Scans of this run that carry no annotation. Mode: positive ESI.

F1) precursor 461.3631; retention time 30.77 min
Mz 289.1550 | height 100
Mz 303.1137 | height 92
Mz 141.1108 | height 83
Mz 155.1085 | height 69
Mz 99.0975 | height 44
Mz 85.0899 | height 41
Mz 307.1536 | height 39
Mz 321.1883 | height 33
Mz 149.0181 | height 13
Mz 443.3611 | height 12

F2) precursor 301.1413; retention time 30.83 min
Mz 301.1456 | height 100
Mz 301.2473 | height 1

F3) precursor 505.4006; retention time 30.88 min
Mz 505.3962 | height 100
Mz 487.4006 | height 54
Mz 445.1116 | height 33
Mz 469.2266 | height 31
Mz 488.3300 | height 30
Mz 447.1414 | height 28
Mz 420.9673 | height 26
Mz 496.8792 | height 25
Mz 419.9438 | height 16
Mz 446.0637 | height 15

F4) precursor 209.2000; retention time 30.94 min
Mz 149.0284 | height 100
Mz 191.0222 | height 75
Mz 167.1234 | height 40
Mz 139.0803 | height 32
Mz 153.0974 | height 8
Mz 100.0925 | height 6
Mz 190.1264 | height 4

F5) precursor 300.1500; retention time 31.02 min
Mz 282.2372 | height 100
Mz 240.9179 | height 61
Mz 245.1631 | height 58
Mz 283.1242 | height 51
Mz 256.3035 | height 38
Mz 153.9905 | height 35
Mz 214.1014 | height 35
Mz 242.1125 | height 26
Mz 281.1156 | height 17
Mz 80.9927 | height 13

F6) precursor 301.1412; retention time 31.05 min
Mz 301.1461 | height 100
Mz 301.0765 | height 1
Mz 301.2028 | height 1

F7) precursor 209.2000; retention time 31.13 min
Mz 148.9880 | height 100
Mz 191.0924 | height 90
Mz 167.0742 | height 67
Mz 182.2257 | height 59
Mz 100.1345 | height 20
Mz 153.1707 | height 7
Mz 181.1527 | height 5
Mz 152.1996 | height 4

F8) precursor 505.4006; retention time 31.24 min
Mz 487.3404 | height 100
Mz 488.3079 | height 43
Mz 447.0157 | height 41
Mz 445.1520 | height 37
Mz 446.1053 | height 31
Mz 461.5067 | height 26
Mz 420.9571 | height 23
Mz 253.0868 | height 18
Mz 469.0063 | height 17
Mz 430.1977 | height 14

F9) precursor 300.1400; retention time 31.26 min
Mz 283.1786 | height 100
Mz 282.2145 | height 78
Mz 240.1057 | height 28
Mz 245.2116 | height 25
Mz 232.1512 | height 25
Mz 269.1992 | height 21
Mz 267.1136 | height 13
Mz 281.3218 | height 11
Mz 179.0324 | height 10
Mz 218.9981 | height 9

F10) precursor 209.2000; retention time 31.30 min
Mz 149.0644 | height 100
Mz 191.0457 | height 94
Mz 167.1111 | height 52
Mz 139.1493 | height 37
Mz 152.1242 | height 3
Mz 189.8442 | height 3

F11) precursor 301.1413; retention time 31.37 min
Mz 301.1455 | height 100

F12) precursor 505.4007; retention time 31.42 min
Mz 487.3942 | height 100
Mz 488.2928 | height 80
Mz 496.8611 | height 64
Mz 448.1632 | height 60
Mz 421.0839 | height 58
Mz 431.3041 | height 46
Mz 445.2758 | height 39
Mz 447.3446 | height 37
Mz 419.9803 | height 33
Mz 387.2380 | height 31

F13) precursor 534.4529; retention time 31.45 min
Mz 534.4560 | height 100
Mz 517.4150 | height 35
Mz 477.2029 | height 20
Mz 476.2228 | height 20
Mz 474.1937 | height 19
Mz 516.4623 | height 19
Mz 475.1710 | height 15
Mz 449.0799 | height 12
Mz 525.4678 | height 12
Mz 186.0749 | height 11

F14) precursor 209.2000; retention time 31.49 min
Mz 191.0066 | height 100
Mz 149.0118 | height 78
Mz 166.9824 | height 39
Mz 139.1262 | height 29
Mz 153.1963 | height 12
Mz 152.1777 | height 4
Mz 181.0979 | height 4
Mz 166.1226 | height 3

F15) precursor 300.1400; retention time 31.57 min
Mz 283.1024 | height 100
Mz 282.2557 | height 56
Mz 242.7754 | height 50
Mz 239.9213 | height 29
Mz 264.0153 | height 19
Mz 203.0339 | height 18
Mz 258.1895 | height 15
Mz 188.1406 | height 12
Mz 222.1669 | height 11
Mz 97.1349 | height 9

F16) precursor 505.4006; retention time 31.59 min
Mz 497.0158 | height 100
Mz 487.1605 | height 66
Mz 488.3159 | height 57
Mz 447.2016 | height 48
Mz 445.0381 | height 40
Mz 421.0819 | height 35
Mz 253.0258 | height 24
Mz 446.1702 | height 19
Mz 461.3628 | height 18
Mz 419.9946 | height 15

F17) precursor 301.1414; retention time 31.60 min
Mz 106.0655 | height 100

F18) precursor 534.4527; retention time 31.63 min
Mz 517.2437 | height 100
Mz 516.2872 | height 58
Mz 475.3429 | height 57
Mz 476.3279 | height 43
Mz 474.2426 | height 39
Mz 449.1593 | height 34
Mz 453.1701 | height 31
Mz 477.2108 | height 25
Mz 186.0362 | height 25
Mz 499.1909 | height 21

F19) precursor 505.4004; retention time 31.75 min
Mz 497.0227 | height 100
Mz 487.2654 | height 93
Mz 447.1815 | height 80
Mz 488.3955 | height 77
Mz 445.2447 | height 53
Mz 421.0640 | height 41
Mz 419.9904 | height 38
Mz 448.1093 | height 37
Mz 387.1015 | height 29
Mz 461.1330 | height 28

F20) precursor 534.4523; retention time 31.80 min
Mz 517.3267 | height 100
Mz 475.2749 | height 61
Mz 449.0923 | height 47
Mz 516.4219 | height 44
Mz 476.9436 | height 40
Mz 499.2838 | height 33
Mz 256.2755 | height 27
Mz 476.1973 | height 26
Mz 474.0881 | height 24
Mz 186.0576 | height 24

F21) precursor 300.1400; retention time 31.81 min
Mz 282.2715 | height 100
Mz 242.1859 | height 42
Mz 245.0851 | height 39
Mz 240.1568 | height 29
Mz 265.2099 | height 28
Mz 283.1520 | height 17
Mz 258.1746 | height 16
Mz 254.1470 | height 14
Mz 241.2668 | height 12
Mz 256.0627 | height 12

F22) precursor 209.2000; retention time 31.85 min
Mz 148.9947 | height 100
Mz 190.9803 | height 91
Mz 182.2156 | height 58
Mz 167.1122 | height 48
Mz 139.1317 | height 42
Mz 100.1237 | height 16
Mz 152.1974 | height 10
Mz 166.2083 | height 9
Mz 163.0734 | height 3

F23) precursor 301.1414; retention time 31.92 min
Mz 301.1461 | height 100
Mz 301.0758 | height 1
Mz 301.2189 | height 1
Mz 301.2018 | height 1

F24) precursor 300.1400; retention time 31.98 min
Mz 283.1740 | height 100
Mz 282.1924 | height 76
Mz 245.2223 | height 42
Mz 171.0779 | height 35
Mz 240.2241 | height 28
Mz 290.7392 | height 25
Mz 242.8239 | height 24
Mz 254.0623 | height 18
Mz 226.2427 | height 14
Mz 258.1707 | height 13

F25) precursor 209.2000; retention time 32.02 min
Mz 191.0363 | height 100
Mz 149.0007 | height 93
Mz 166.9896 | height 56
Mz 139.0349 | height 39
Mz 209.2022 | height 15
Mz 100.1362 | height 14
Mz 153.1525 | height 13
Mz 152.1623 | height 7
Mz 113.0970 | height 4

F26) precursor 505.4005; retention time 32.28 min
Mz 496.8157 | height 100
Mz 487.3838 | height 94
Mz 447.3181 | height 51
Mz 488.4362 | height 50
Mz 445.3519 | height 44
Mz 446.1035 | height 25
Mz 469.1770 | height 19
Mz 420.0383 | height 18
Mz 470.0820 | height 18
Mz 433.0955 | height 17

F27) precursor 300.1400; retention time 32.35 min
Mz 282.3115 | height 100
Mz 241.1528 | height 55
Mz 254.0952 | height 43
Mz 245.1794 | height 28
Mz 145.1476 | height 27
Mz 226.0320 | height 18
Mz 240.1759 | height 13
Mz 261.9544 | height 13
Mz 215.0191 | height 12
Mz 229.0994 | height 12

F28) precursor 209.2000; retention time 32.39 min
Mz 191.0699 | height 100
Mz 149.0019 | height 95
Mz 182.1807 | height 61
Mz 167.0054 | height 60
Mz 139.0564 | height 39
Mz 153.1696 | height 12
Mz 152.1862 | height 4
Mz 151.1667 | height 3

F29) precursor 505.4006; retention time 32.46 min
Mz 505.4014 | height 100
Mz 445.1900 | height 39
Mz 487.3482 | height 33
Mz 497.0450 | height 29
Mz 447.1204 | height 24
Mz 488.2578 | height 20
Mz 446.1939 | height 16
Mz 420.2388 | height 15
Mz 469.1927 | height 13
Mz 253.1105 | height 12

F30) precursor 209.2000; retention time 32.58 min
Mz 148.9890 | height 100
Mz 191.0502 | height 88
Mz 182.1791 | height 58
Mz 167.0887 | height 56
Mz 139.1626 | height 46
Mz 166.1450 | height 6
Mz 152.1659 | height 6
Mz 163.1681 | height 5

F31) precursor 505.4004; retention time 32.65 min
Mz 447.1143 | height 100
Mz 487.5207 | height 97
Mz 488.3787 | height 93
Mz 445.2071 | height 73
Mz 496.9631 | height 47
Mz 423.2964 | height 47
Mz 448.1086 | height 46
Mz 445.9721 | height 42
Mz 469.8527 | height 42
Mz 461.0600 | height 41

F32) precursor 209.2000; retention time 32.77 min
Mz 149.0250 | height 100
Mz 191.1467 | height 89
Mz 167.0227 | height 55
Mz 182.1845 | height 50
Mz 139.0770 | height 39
Mz 100.1231 | height 10
Mz 166.1959 | height 8
Mz 152.1856 | height 7
Mz 135.1479 | height 3

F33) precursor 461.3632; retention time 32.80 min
Mz 289.0870 | height 100
Mz 303.2014 | height 77
Mz 141.0710 | height 71
Mz 155.0743 | height 58
Mz 85.0692 | height 42
Mz 99.0886 | height 39
Mz 307.1493 | height 38
Mz 321.1400 | height 28
Mz 443.4369 | height 9
Mz 113.1494 | height 9

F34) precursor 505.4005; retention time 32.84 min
Mz 447.3787 | height 100
Mz 487.3853 | height 94
Mz 496.9578 | height 63
Mz 445.3000 | height 55
Mz 488.2408 | height 44
Mz 421.1318 | height 37
Mz 365.1629 | height 29
Mz 437.0918 | height 28
Mz 373.2226 | height 27
Mz 420.2128 | height 25

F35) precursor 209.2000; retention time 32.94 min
Mz 191.0483 | height 100
Mz 149.0436 | height 93
Mz 182.2108 | height 64
Mz 167.0907 | height 54
Mz 139.1157 | height 34
Mz 153.1955 | height 10
Mz 173.1521 | height 3

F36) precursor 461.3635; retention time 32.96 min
Mz 289.1663 | height 100
Mz 141.1307 | height 97
Mz 303.1209 | height 96
Mz 155.1663 | height 74
Mz 85.1179 | height 42
Mz 307.2087 | height 42
Mz 321.2499 | height 31
Mz 461.3702 | height 16
Mz 149.0695 | height 13
Mz 83.1089 | height 10

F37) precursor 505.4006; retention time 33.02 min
Mz 505.4008 | height 100
Mz 447.3664 | height 35
Mz 496.7616 | height 35
Mz 487.3819 | height 32
Mz 445.0663 | height 25
Mz 488.3277 | height 15
Mz 421.1563 | height 14
Mz 419.9611 | height 13
Mz 386.9442 | height 12
Mz 387.7959 | height 11

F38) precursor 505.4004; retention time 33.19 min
Mz 496.7994 | height 100
Mz 487.3726 | height 94
Mz 447.1909 | height 64
Mz 488.2898 | height 41
Mz 445.2104 | height 40
Mz 387.0143 | height 34
Mz 419.8806 | height 29
Mz 421.1995 | height 27
Mz 469.1761 | height 25
Mz 497.4081 | height 24

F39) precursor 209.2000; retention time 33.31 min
Mz 149.0834 | height 100
Mz 191.0414 | height 83
Mz 167.0425 | height 53
Mz 139.1659 | height 27
Mz 100.0821 | height 11
Mz 166.1442 | height 7
Mz 152.1513 | height 5
Mz 153.1162 | height 5
Mz 163.1976 | height 4

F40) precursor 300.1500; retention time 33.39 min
Mz 240.1356 | height 100
Mz 282.2656 | height 64
Mz 283.3553 | height 53
Mz 225.8843 | height 49
Mz 245.1876 | height 36
Mz 227.0986 | height 32
Mz 96.1188 | height 31
Mz 259.3205 | height 30
Mz 242.9478 | height 18
Mz 195.1525 | height 17

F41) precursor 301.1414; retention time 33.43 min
Mz 106.0645 | height 100
Mz 245.0880 | height 64

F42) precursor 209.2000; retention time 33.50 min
Mz 149.0260 | height 100
Mz 191.0120 | height 87
Mz 167.0031 | height 46
Mz 139.1095 | height 40
Mz 100.1341 | height 19
Mz 153.1441 | height 12
Mz 166.1878 | height 6

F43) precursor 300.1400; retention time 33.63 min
Mz 282.1277 | height 100
Mz 254.2783 | height 80
Mz 245.3109 | height 66
Mz 271.9832 | height 43
Mz 204.2298 | height 29
Mz 256.9448 | height 24
Mz 199.1001 | height 23
Mz 155.0983 | height 20
Mz 109.1261 | height 20
Mz 219.0253 | height 17

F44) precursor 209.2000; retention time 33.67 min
Mz 191.0641 | height 100
Mz 149.0674 | height 85
Mz 182.2154 | height 70
Mz 167.0411 | height 46
Mz 139.0704 | height 35
Mz 209.1997 | height 22
Mz 153.1967 | height 13
Mz 192.1277 | height 3

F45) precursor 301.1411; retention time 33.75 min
Mz 301.1455 | height 100
Mz 301.0895 | height 1

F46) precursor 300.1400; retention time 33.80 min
Mz 283.2290 | height 100
Mz 245.2025 | height 57
Mz 240.2265 | height 16
Mz 123.0322 | height 16
Mz 176.1908 | height 13
Mz 215.0220 | height 10
Mz 213.0289 | height 9

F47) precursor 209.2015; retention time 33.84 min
Mz 149.0014 | height 100
Mz 191.0148 | height 83
Mz 139.1049 | height 50
Mz 167.0917 | height 42
Mz 166.1739 | height 11
Mz 152.1613 | height 9
Mz 181.1819 | height 4
Mz 163.1424 | height 4

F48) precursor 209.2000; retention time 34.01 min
Mz 149.0290 | height 100
Mz 191.0548 | height 100
Mz 182.2362 | height 62
Mz 167.1042 | height 51
Mz 139.1184 | height 38
Mz 153.1671 | height 16
Mz 150.9961 | height 3

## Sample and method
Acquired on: LTQ Velos ETD
Run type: pooled QC
Method: lipidomics LC-MS/MS positive mode
Dataset: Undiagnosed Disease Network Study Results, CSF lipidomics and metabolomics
